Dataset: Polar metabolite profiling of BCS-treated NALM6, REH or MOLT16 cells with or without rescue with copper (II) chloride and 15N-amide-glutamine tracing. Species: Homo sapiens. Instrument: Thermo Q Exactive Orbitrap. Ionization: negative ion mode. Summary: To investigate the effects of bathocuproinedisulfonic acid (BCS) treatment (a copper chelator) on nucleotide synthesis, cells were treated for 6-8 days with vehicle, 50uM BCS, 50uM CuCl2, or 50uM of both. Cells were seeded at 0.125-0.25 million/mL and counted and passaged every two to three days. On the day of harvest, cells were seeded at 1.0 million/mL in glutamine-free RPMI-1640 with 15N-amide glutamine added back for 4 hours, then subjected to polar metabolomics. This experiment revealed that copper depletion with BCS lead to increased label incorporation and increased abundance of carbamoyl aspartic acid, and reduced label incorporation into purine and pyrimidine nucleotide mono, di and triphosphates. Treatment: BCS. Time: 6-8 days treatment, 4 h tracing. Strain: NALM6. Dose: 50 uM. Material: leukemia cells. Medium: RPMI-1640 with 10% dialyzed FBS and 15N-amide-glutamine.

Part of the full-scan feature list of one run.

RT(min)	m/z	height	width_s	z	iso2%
7.30	257.982	2.9e8	3	1	11
7.30	306.986	4.7e7	3	1	8
7.30	245.972	1.1e7	3	-	-
7.30	274.001	8.0e6	9	1	9
7.30	277.944	6.6e6	3	-	-
7.30	380.987	5.8e6	3	1	8
7.30	275.980	5.3e6	3	-	-
7.30	303.975	4.2e6	3	-	-
7.30	394.965	4.7e8	3	1	8
7.30	153.998	7.3e7	6	1	4
7.30	197.988	5.6e7	6	1	4
7.30	152.990	2.8e7	4	1	-
7.30	350.976	2.6e7	3	1	8
7.30	169.993	2.5e7	4	1	-
7.30	790.939	2.1e7	4	1	-
7.30	196.980	9.9e6	4	-	-
7.30	159.012	6.5e6	4	-	-
7.30	124.000	4.9e6	7	-	-
7.30	121.001	4.5e6	6	-	-
7.38	115.005	1.2e7	12	-	-
7.40	383.048	7.5e6	10	-	-
7.43	191.021	3.1e7	15	1	-
7.43	129.021	1.8e7	16	1	-
7.45	391.034	1.2e7	13	1	-
7.45	390.038	3.3e6	10	-	-
7.47	394.966	3.2e8	3	1	12
7.47	257.982	5.6e7	3	1	17
7.47	306.986	4.7e7	3	1	9
7.47	364.992	1.5e7	3	1	-
7.47	245.972	8.3e6	3	-	-
7.47	586.993	6.0e6	3	1	10
7.47	410.961	4.6e6	3	-	-
7.47	362.994	4.5e6	3	1	-
7.47	426.938	4.2e6	3	1	11
7.47	275.014	3.5e6	3	1	4
7.47	625.950	3.4e6	4	-	-
7.47	276.988	3.3e6	3	1	7
7.47	277.944	3.2e6	4	-	-
7.47	350.976	3.1e6	3	1	10
7.47	229.987	3.0e6	3	1	14
7.50	105.020	1.7e7	6	-	-
7.50	305.033	6.1e6	3	-	-
7.50	333.019	3.3e6	9	1	-
7.60	261.062	2.0e7	21	1	2
7.67	105.020	3.1e7	6	-	-
7.67	219.033	2.0e7	9	1	1
7.67	305.033	8.5e6	6	1	2
7.67	218.036	4.7e6	7	-	-
7.67	94.981	4.6e6	18	-	-
7.70	171.031	4.5e6	40	1	-
7.70	206.032	3.2e6	34	1	-
7.70	147.032	3.2e6	58	1	-
7.82	94.981	5.6e6	18	-	-
7.90	391.034	3.7e6	4	1	-
7.99	88.004	4.8e6	10	-	-
8.02	363.038	1.6e7	4	1	2
8.02	277.038	4.9e6	4	1	3
8.02	378.049	4.1e6	4	1	26
8.02	362.042	3.8e6	4	-	-
8.02	381.049	3.6e6	4	1	-
8.04	257.982	1.1e7	3	1	17
8.04	190.037	2.1e7	22	1	1
8.04	130.016	2.0e7	22	-	-
8.04	103.004	7.5e6	4	-	-
8.09	94.981	8.1e6	7	-	-
8.09	133.016	3.2e6	9	-	-
8.12	335.044	7.3e7	3	1	2
8.12	334.047	1.8e7	3	-	-
8.12	306.986	9.7e6	3	1	8
8.22	103.004	2.6e7	4	-	-
8.24	94.981	8.5e6	10	-	-
8.24	133.016	4.9e6	12	-	-
8.29	307.048	1.2e8	4	1	2
8.29	335.043	7.6e7	6	1	3
8.29	165.042	6.6e7	9	1	1
8.29	306.052	2.8e7	4	-	-
8.29	337.059	2.3e7	4	1	2
8.29	309.064	2.3e7	4	1	2
8.29	278.057	2.1e7	4	-	-
8.29	334.047	1.9e7	4	-	-
8.29	201.053	9.2e6	12	1	-
8.29	263.058	5.9e6	3	1	-
8.29	336.063	5.5e6	4	-	-
8.29	308.067	5.0e6	4	-	-
8.29	365.993	3.5e6	4	1	-
8.29	245.044	3.1e6	6	1	-
8.31	279.053	8.3e7	4	1	2
8.31	341.019	3.2e6	4	1	3
8.32	163.026	2.9e8	10	1	1
8.32	135.032	2.7e8	10	1	1
8.32	327.058	1.5e7	3	1	3
8.32	191.021	1.3e7	12	1	-
8.32	129.021	7.9e6	9	-	-
8.32	226.997	4.0e6	3	-	-
8.32	173.010	3.9e6	12	1	-
8.32	355.053	3.5e6	3	1	3
8.32	299.062	3.1e6	3	-	-
8.32	147.031	3.0e6	10	-	-
8.41	96.970	8.2e6	4	-	-
8.41	309.047	8.1e6	7	1	3
8.41	226.997	6.0e6	3	-	-
8.41	327.058	5.1e6	3	1	3
8.41	133.016	3.6e6	9	-	-
8.41	281.052	3.4e6	7	1	2
8.41	98.967	3.2e6	7	-	-
8.46	307.048	6.5e7	3	1	-
8.46	335.043	4.8e7	3	1	1
8.46	306.052	1.7e7	3	-	-
8.46	115.005	1.5e7	6	-	-
8.46	334.047	1.1e7	3	-	-
8.46	309.064	8.5e6	3	1	4
8.46	363.038	7.4e6	3	1	-
8.46	337.059	6.5e6	3	1	-
8.46	289.038	3.8e6	3	1	-
8.46	263.058	3.7e6	3	1	-
8.46	365.993	2.9e6	3	1	5
8.49	190.037	1.1e7	10	1	-
8.51	180.992	4.6e6	7	-	-
8.54	307.048	8.9e6	4	-	-
8.54	289.038	4.5e6	6	-	-
8.56	317.033	4.1e6	6	1	-
8.56	394.966	5.7e7	6	1	8
8.56	115.005	1.8e7	9	1	-
8.56	335.044	1.5e7	6	-	-
8.56	306.986	8.9e6	4	-	-
8.56	129.021	6.6e6	13	-	-
8.56	143.000	6.4e6	12	-	-
8.56	334.047	3.8e6	6	-	-
8.56	299.022	3.1e6	5	1	2
8.59	145.016	6.7e8	15	1	1
8.59	363.038	1.1e7	5	1	3
8.59	345.028	6.1e6	5	1	3
8.61	291.036	2.0e7	3	1	3
8.61	337.042	6.7e6	6	1	-
8.61	87.009	5.7e6	12	-	-
8.64	391.033	9.4e6	3	1	4
8.64	306.986	3.7e6	3	-	-
8.64	383.048	2.8e6	5	1	-
8.71	191.021	2.0e7	13	1	1
8.71	291.036	1.8e7	6	-	-
8.71	129.021	1.4e7	6	1	-
8.71	180.992	1.1e7	6	-	-
8.71	96.970	1.1e7	6	1	40
8.71	115.005	8.0e6	9	-	-
8.71	147.020	4.4e6	7	-	-
8.71	182.989	4.1e6	6	-	-
8.71	103.004	3.5e6	13	-	-
8.74	226.997	5.1e6	6	1	30
8.74	161.011	4.5e6	7	1	-
8.74	208.987	3.0e6	9	-	-
8.76	365.054	5.9e6	7	1	2
8.86	335.043	1.1e7	2	1	-
8.86	363.038	4.0e6	2	1	-
8.88	394.965	9.7e7	3	1	10
8.88	337.059	3.5e6	7	1	-
8.88	165.042	9.6e7	9	1	1
8.88	339.075	2.8e7	4	1	2
8.88	257.982	2.1e7	3	1	16
8.88	153.998	1.8e7	6	1	3
8.88	306.986	1.6e7	3	1	8
8.88	338.078	7.1e6	4	-	-
8.88	309.064	3.5e6	6	1	-
8.88	138.988	3.0e6	6	-	-
8.88	245.972	2.9e6	6	-	-
8.91	129.021	7.2e6	9	1	-
8.91	147.031	3.2e6	7	-	-
8.93	191.021	9.7e6	7	1	-
8.93	226.997	3.8e6	6	1	31
8.93	161.011	3.6e6	6	-	-
8.96	265.057	3.5e6	7	1	-
8.96	331.073	3.1e6	16	-	-
8.98	394.965	3.1e8	3	1	8
8.98	257.982	1.1e8	3	1	15
8.98	306.986	5.4e7	3	1	8
8.98	153.998	3.6e7	6	1	4
8.98	138.988	1.4e7	6	-	-
8.98	245.972	1.4e7	3	1	5
8.98	229.987	8.2e6	3	-	-
8.98	169.993	5.3e6	6	-	-
8.98	152.990	5.3e6	6	-	-
8.98	426.938	4.8e6	3	1	11
8.98	410.961	4.6e6	3	1	10
8.98	641.945	4.4e6	4	1	13
8.98	276.988	4.1e6	3	-	-
8.98	182.011	3.9e6	6	-	-
8.98	364.992	3.5e6	3	1	4
8.98	625.950	3.2e6	4	1	10
9.01	144.008	4.6e6	10	-	-
9.01	73.017	4.1e6	6	-	-
9.06	94.981	3.3e6	7	-	-
9.12	396.960	3.9e6	4	-	-
9.13	394.965	5.0e7	4	-	-
9.13	375.038	1.8e7	3	1	3
9.13	374.042	4.7e6	3	-	-
9.20	394.965	4.3e8	3	1	9
9.20	176.029	1.9e8	4	-	-
9.20	257.982	1.0e8	3	1	16
9.20	306.986	6.9e7	3	1	8
9.20	153.998	3.7e7	6	-	-
9.20	367.052	2.6e7	9	1	4
